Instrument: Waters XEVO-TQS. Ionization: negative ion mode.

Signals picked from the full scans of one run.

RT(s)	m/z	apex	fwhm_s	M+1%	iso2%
267	303.323	3.3e6	16	-	-
267	200.701	3.2e6	40	-	-
267	303.900	3.0e6	21	-	-
267	221.636	3.0e6	21	-	-
267	303.195	2.6e6	16	-	-
267	221.892	2.3e6	18	-	-
267	221.764	2.1e6	13	-	-
267	61.515	2.1e6	24	-	-
267	62.219	2.0e6	18	-	-
270	207.360	3.1e6	47	-	-
270	61.899	2.8e6	21	-	-
270	225.861	2.2e6	16	-	-
273	59.338	5.7e6	34	-	-
275	224.005	4.0e6	34	-	-
278	470.657	1.2e7	13	-	-
278	141.930	1.2e7	18	-	-
278	141.802	1.2e7	18	-	-
278	223.429	1.1e7	16	-	-
278	306.332	1.1e7	11	-	-
278	470.978	1.1e7	11	-	-
278	470.721	1.0e7	11	-	-
278	471.106	1.0e7	13	-	-
278	388.784	9.8e6	11	-	-
278	142.186	9.7e6	16	-	-
278	142.250	8.2e6	18	-	-
278	306.460	6.0e6	13	-	-
278	223.493	4.7e6	18	-	-
278	224.133	3.3e6	26	-	-
280	553.296	1.0e7	11	-	-
280	388.976	1.0e7	11	-	-
280	141.674	9.8e6	18	-	-
280	553.232	9.4e6	11	-	-
280	388.720	9.3e6	11	-	-
280	717.350	8.6e6	13	-	-
280	471.298	6.5e6	13	-	-
280	142.314	5.0e6	18	-	-
283	141.994	1.1e7	18	-	-
283	738.409	1.1e7	13	-	-
283	656.927	1.1e7	16	-	-
283	820.273	1.0e7	16	-	-
283	739.049	9.8e6	16	-	-
283	574.739	8.7e6	16	-	-
283	657.119	8.5e6	16	-	-
283	739.241	8.2e6	13	-	-
283	656.287	7.8e6	13	-	-
283	574.547	7.3e6	18	-	-
283	575.059	6.8e6	16	-	-
283	821.489	5.3e6	13	-	-
283	574.291	4.6e6	16	-	-
283	508.808	4.6e6	18	-	-
283	508.744	4.5e6	24	-	-
283	426.489	4.3e6	26	-	-
283	657.247	4.3e6	16	-	-
283	575.123	4.2e6	13	-	-
283	574.355	3.6e6	16	-	-
283	223.941	3.4e6	34	-	-
283	493.126	3.2e6	21	-	-
286	738.665	1.2e7	11	-	-
286	738.793	1.2e7	16	-	-
286	820.337	1.1e7	11	-	-
286	738.473	1.1e7	13	-	-
286	738.345	1.1e7	11	-	-
286	738.921	1.1e7	13	-	-
286	738.281	1.1e7	11	-	-
286	738.985	1.1e7	16	-	-
286	656.863	1.1e7	18	-	-
286	820.209	1.0e7	11	-	-
286	738.729	1.0e7	11	-	-
286	738.537	9.7e6	16	-	-
286	656.543	9.7e6	18	-	-
286	821.105	9.5e6	13	-	-
286	656.991	9.4e6	13	-	-
286	656.479	9.2e6	16	-	-
286	656.671	9.1e6	21	-	-
286	821.169	9.1e6	8	-	-
286	656.607	8.9e6	13	-	-
286	656.799	8.8e6	16	-	-
286	657.055	8.3e6	11	-	-
286	574.995	7.6e6	16	-	-
286	574.867	7.5e6	16	-	-
286	657.183	7.5e6	21	-	-
286	821.233	7.3e6	13	-	-
286	739.177	7.2e6	16	-	-
286	574.931	7.2e6	11	-	-
286	739.113	7.1e6	16	-	-
286	345.062	6.8e6	13	-	-
286	574.483	6.8e6	24	-	-
286	574.675	6.7e6	13	-	-
286	656.351	6.6e6	16	-	-
286	574.803	6.5e6	16	-	-
286	739.305	6.4e6	18	-	-
286	426.809	6.2e6	18	-	-
286	738.217	6.1e6	16	-	-
286	574.611	6.1e6	16	-	-
286	344.870	6.1e6	21	-	-
286	656.415	6.1e6	21	-	-
286	821.297	5.9e6	21	-	-
286	656.223	5.9e6	16	-	-
286	508.873	5.8e6	21	-	-
286	427.001	5.8e6	13	-	-
286	344.934	5.7e6	16	-	-
286	426.873	5.5e6	16	-	-
286	492.934	5.1e6	21	-	-
286	426.937	5.1e6	18	-	-
286	344.806	5.1e6	18	-	-
286	492.870	4.9e6	16	-	-
286	426.745	4.9e6	16	-	-
286	410.741	4.8e6	18	-	-
286	426.681	4.6e6	11	-	-
286	345.126	4.3e6	16	-	-
286	344.550	4.3e6	26	-	-
286	410.677	4.3e6	13	-	-
286	344.998	4.3e6	18	-	-
286	345.190	4.3e6	13	-	-
286	427.129	4.3e6	16	-	-
286	508.680	4.2e6	18	-	-
286	508.488	4.2e6	18	-	-
286	426.425	4.1e6	11	-	-
286	739.369	4.0e6	13	-	-
286	492.614	4.0e6	21	-	-
286	426.553	3.9e6	18	-	-
286	492.678	3.9e6	21	-	-
286	427.065	3.8e6	24	-	-
286	492.486	3.8e6	16	-	-
286	410.933	3.7e6	21	-	-
286	410.805	3.2e6	21	-	-
286	508.424	3.0e6	18	-	-
286	509.001	2.9e6	16	-	-
288	58.442	7.3e6	29	-	-
288	344.742	6.8e6	11	-	-
288	509.065	6.1e6	16	-	-
288	508.937	5.6e6	16	-	-
288	492.742	4.2e6	21	-	-
291	508.616	3.6e6	24	-	-
291	345.318	2.4e6	16	-	-
294	179.062	5.3e6	66	-	-
294	179.382	2.3e6	69	-	-
296	179.190	6.1e6	32	-	-
296	178.806	5.2e6	92	-	-
296	178.678	4.3e6	42	-	-
296	179.254	4.2e6	53	-	-
296	450.494	3.6e6	16	-	-
296	298.714	3.6e6	47	-	-
296	298.970	3.5e6	21	-	-
296	298.842	3.4e6	50	-	-
296	339.109	2.7e6	126	-	-
296	151.277	2.0e6	108	-	-
299	123.875	1.1e7	82	-	-
299	123.747	9.4e6	74	-	-
299	178.998	6.3e6	26	-	-
299	178.742	5.1e6	61	-	-
299	150.893	4.0e6	42	-	-
299	179.318	3.9e6	63	-	-
299	299.162	2.4e6	29	-	-
299	450.622	1.9e6	74	-	-
299	256.334	1.6e6	24	-	-
302	283.030	1.0e7	119	-	-
302	282.966	9.7e6	119	-	-
302	283.350	9.1e6	116	-	-
302	283.478	6.8e6	113	-	-
302	125.540	5.5e6	84	-	-
302	299.034	3.7e6	21	-	-
302	178.614	3.6e6	87	-	-
302	151.021	3.3e6	50	-	-
302	450.366	3.2e6	113	-	-
302	127.909	2.8e6	71	-	-
302	449.789	2.5e6	108	-	-
302	150.701	2.3e6	37	-	-
302	256.142	2.0e6	18	-	-
302	255.886	1.9e6	50	-	-
304	123.939	9.5e6	50	-	-
304	282.838	8.7e6	119	-	-
304	123.619	8.0e6	76	-	-
304	125.924	6.8e6	61	-	-
304	282.646	6.4e6	58	-	-
304	125.796	6.3e6	95	-	-
304	125.604	6.2e6	47	-	-
304	124.195	5.7e6	47	-	-
304	254.606	4.0e6	66	-	-
304	283.606	3.8e6	100	-	-
304	298.778	3.0e6	32	-	-
304	298.522	2.5e6	47	-	-
304	298.906	2.4e6	24	-	-
304	127.845	2.3e6	45	-	-
307	125.860	7.8e6	84	-	-
307	125.732	7.4e6	47	-	-
307	205.247	5.2e6	105	-	-
307	207.552	4.0e6	116	-	-
307	338.853	3.8e6	29	-	-
307	283.926	3.1e6	34	-	-
307	256.078	2.0e6	40	-	-
307	127.973	1.7e6	21	-	-
309	216.514	1.1e7	92	-	-
309	205.311	8.8e6	113	-	-
309	203.262	5.8e6	108	-	-
309	208.192	2.9e6	100	-	-
309	477.763	1.5e6	21	-	-
312	254.862	8.4e6	116	-	-
312	255.374	7.5e6	119	-	-
312	217.283	7.2e6	100	-	-
312	311.390	3.5e6	50	-	-
312	338.981	2.9e6	182	-	-
312	217.411	2.9e6	90	-	-
312	478.147	2.9e6	69	-	-
312	123.299	2.7e6	29	-	-
312	451.454	1.7e6	16	-	-
315	124.003	9.0e6	90	-	-
315	255.118	8.5e6	97	-	-
315	123.811	7.9e6	163	-	-
315	254.734	7.2e6	116	-	-
315	125.988	6.9e6	92	-	-
315	123.491	6.6e6	84	-	-
315	283.542	6.2e6	113	-	-
315	126.116	5.2e6	47	-	-
315	178.870	5.1e6	47	-	-
315	296.666	4.7e6	21	-	-
315	125.348	4.3e6	37	-	-
315	450.558	3.6e6	40	-	-
315	293.081	3.1e6	100	-	-
315	478.339	2.9e6	113	-	-
315	223.685	2.8e6	79	-	-
315	478.275	2.6e6	113	-	-
315	478.531	2.3e6	55	-	-
315	298.650	2.2e6	47	-	-
315	256.206	2.0e6	11	-	-
315	301.275	1.6e6	16	-	-
317	283.158	1.0e7	113	-	-
317	283.222	9.3e6	121	-	-
317	125.476	5.2e6	55	-	-
317	449.981	3.8e6	95	-	-
317	292.889	3.3e6	105	-	-
317	150.829	3.3e6	82	-	-
317	477.827	2.6e6	53	-	-
317	477.955	2.3e6	55	-	-
317	284.438	1.6e6	26	-	-
317	174.901	1.4e6	21	-	-
320	217.219	8.8e6	103	-	-
320	283.414	8.4e6	113	-	-
320	114.336	6.3e6	119	-	-
320	216.258	3.4e6	34	-	-
320	256.014	2.6e6	74	-	-
320	61.515	2.6e6	42	-	-
320	255.758	2.3e6	29	-	-
323	282.902	8.8e6	113	-	-
323	178.934	7.3e6	40	-	-
323	282.710	6.3e6	92	-	-
323	450.237	3.7e6	40	-	-
323	284.054	2.9e6	42	-	-
323	314.270	2.4e6	79	-	-
323	128.037	2.2e6	26	-	-
323	117.345	1.8e6	29	-	-
323	301.147	1.7e6	34	-	-
323	200.894	1.4e6	13	-	-
325	255.182	1.1e7	113	-	-
325	255.246	9.1e6	116	-	-
325	164.978	6.7e6	16	-	-
325	165.042	5.5e6	16	-	-
325	126.180	5.0e6	95	-	-
325	164.658	4.7e6	82	-	-
325	164.786	4.4e6	42	-	-
325	305.756	4.1e6	34	-	-
325	164.850	4.0e6	53	-	-
325	164.914	4.0e6	34	-	-
325	164.722	3.9e6	40	-	-
325	164.593	3.2e6	58	-	-
325	312.990	3.2e6	16	-	-
325	221.764	3.2e6	21	-	-
325	339.365	3.2e6	84	-	-
325	283.670	2.8e6	103	-	-
325	206.335	2.4e6	61	-	-
325	313.054	2.4e6	34	-	-
325	223.493	2.3e6	74	-	-
325	255.630	2.2e6	105	-	-
325	121.186	2.1e6	13	-	-
325	392.561	1.7e6	47	-	-
325	128.165	1.6e6	32	-	-
328	123.683	7.1e6	145	-	-
328	126.052	6.8e6	69	-	-
328	217.347	4.5e6	82	-	-
328	450.045	3.9e6	111	-	-
328	125.412	3.8e6	53	-	-
328	61.579	3.5e6	61	-	-
328	205.183	2.5e6	40	-	-
328	221.572	2.2e6	29	-	-
328	297.242	2.2e6	26	-	-
328	225.925	2.0e6	69	-	-
331	216.450	8.8e6	92	-	-
331	115.296	8.1e6	113	-	-
331	124.067	7.2e6	84	-	-
331	123.427	5.2e6	92	-	-
331	450.173	4.6e6	90	-	-
331	478.467	3.6e6	16	-	-
331	301.659	3.6e6	76	-	-
331	338.917	3.5e6	111	-	-
331	283.734	3.2e6	50	-	-
331	296.538	3.2e6	105	-	-
331	223.749	3.2e6	32	-	-
331	120.994	2.5e6	29	-	-
331	478.083	2.5e6	92	-	-
331	293.145	2.2e6	79	-	-
331	121.250	1.5e6	11	-	-
331	401.267	1.5e6	26	-	-
333	203.326	1.1e7	111	-	-
333	123.555	7.2e6	97	-	-
333	206.271	4.5e6	108	-	-
333	450.302	4.2e6	100	-	-
333	223.429	3.1e6	26	-	-
333	283.862	2.7e6	58	-	-
333	201.022	2.5e6	45	-	-
333	401.331	2.0e6	11	-	-
336	255.310	1.1e7	113	-	-
336	211.009	8.9e6	11	-	-
336	210.945	8.8e6	8	-	-
336	295.065	4.2e6	95	-	-
336	165.234	3.2e6	76	-	-
336	284.118	2.9e6	53	-	-
336	221.828	2.0e6	13	-	-
336	127.781	1.7e6	45	-	-
338	254.990	7.4e6	116	-	-
338	208.000	4.8e6	108	-	-
338	210.433	2.6e6	11	-	-
338	221.636	2.3e6	13	-	-
338	314.975	2.2e6	18	-	-
338	128.101	2.0e6	26	-	-
341	283.286	9.2e6	116	-	-
341	201.086	4.0e6	24	-	-
341	449.853	3.4e6	42	-	-
341	164.529	2.3e6	47	-	-
344	255.438	6.3e6	119	-	-
344	311.005	5.4e6	137	-	-
344	294.425	4.6e6	87	-	-
344	292.569	4.1e6	100	-	-
344	298.906	2.7e6	24	-	-
344	175.029	1.9e6	34	-	-
344	204.799	1.8e6	40	-	-
346	282.774	8.0e6	119	-	-
346	204.223	7.6e6	113	-	-
346	294.553	6.0e6	82	-	-
346	296.858	3.9e6	69	-	-
346	208.128	3.5e6	111	-	-
346	284.310	2.8e6	97	-	-
346	478.595	2.7e6	61	-	-
346	150.957	2.6e6	84	-	-
346	314.142	2.3e6	69	-	-
346	174.901	2.1e6	24	-	-
346	325.601	1.8e6	24	-	-
346	225.861	1.7e6	24	-	-
346	392.497	1.5e6	40	-	-
349	254.926	8.2e6	119	-	-
349	294.617	6.0e6	76	-	-
349	338.725	3.1e6	119	-	-
349	146.795	2.9e6	58	-	-
349	147.051	2.6e6	32	-	-
349	146.859	2.6e6	37	-	-
349	303.131	2.6e6	84	-	-
349	295.193	2.3e6	58	-	-
349	392.753	2.3e6	29	-	-
349	477.891	2.0e6	34	-	-
349	255.694	1.9e6	61	-	-
349	172.980	1.8e6	34	-	-
349	146.731	1.3e6	21	-	-
352	254.798	7.9e6	124	-	-
352	311.198	5.9e6	87	-	-
352	303.836	5.2e6	63	-	-
352	254.670	4.4e6	116	-	-
352	302.043	3.9e6	24	-	-
352	301.723	3.6e6	134	-	-
352	301.915	3.5e6	134	-	-
352	310.365	3.3e6	42	-	-
352	314.206	2.7e6	63	-	-
352	174.773	2.2e6	37	-	-
352	292.184	2.1e6	69	-	-
354	295.001	6.3e6	42	-	-
354	255.502	4.9e6	113	-	-
354	294.297	4.8e6	103	-	-
354	207.488	4.4e6	50	-	-
354	204.735	2.8e6	37	-	-
354	95.064	1.8e6	32	-	-
357	123.363	5.4e6	13	-	-
357	294.361	5.0e6	76	-	-
357	301.339	3.9e6	47	-	-
357	115.360	2.9e6	58	-	-
357	284.374	1.9e6	71	-	-
357	301.147	1.8e6	32	-	-
357	221.572	1.8e6	32	-	-
357	339.493	1.7e6	18	-	-
357	403.444	1.7e6	24	-	-
360	207.872	4.7e6	108	-	-
360	450.109	3.1e6	100	-	-
360	200.894	1.9e6	37	-	-
362	207.744	6.3e6	45	-	-
362	216.386	5.6e6	95	-	-
362	204.287	5.2e6	16	-	-
362	207.360	3.5e6	105	-	-
362	223.301	2.4e6	32	-	-
362	221.764	2.2e6	37	-	-
362	174.837	1.5e6	21	-	-
365	125.668	6.4e6	82	-	-
365	305.948	4.4e6	16	-	-
365	223.621	4.0e6	40	-	-
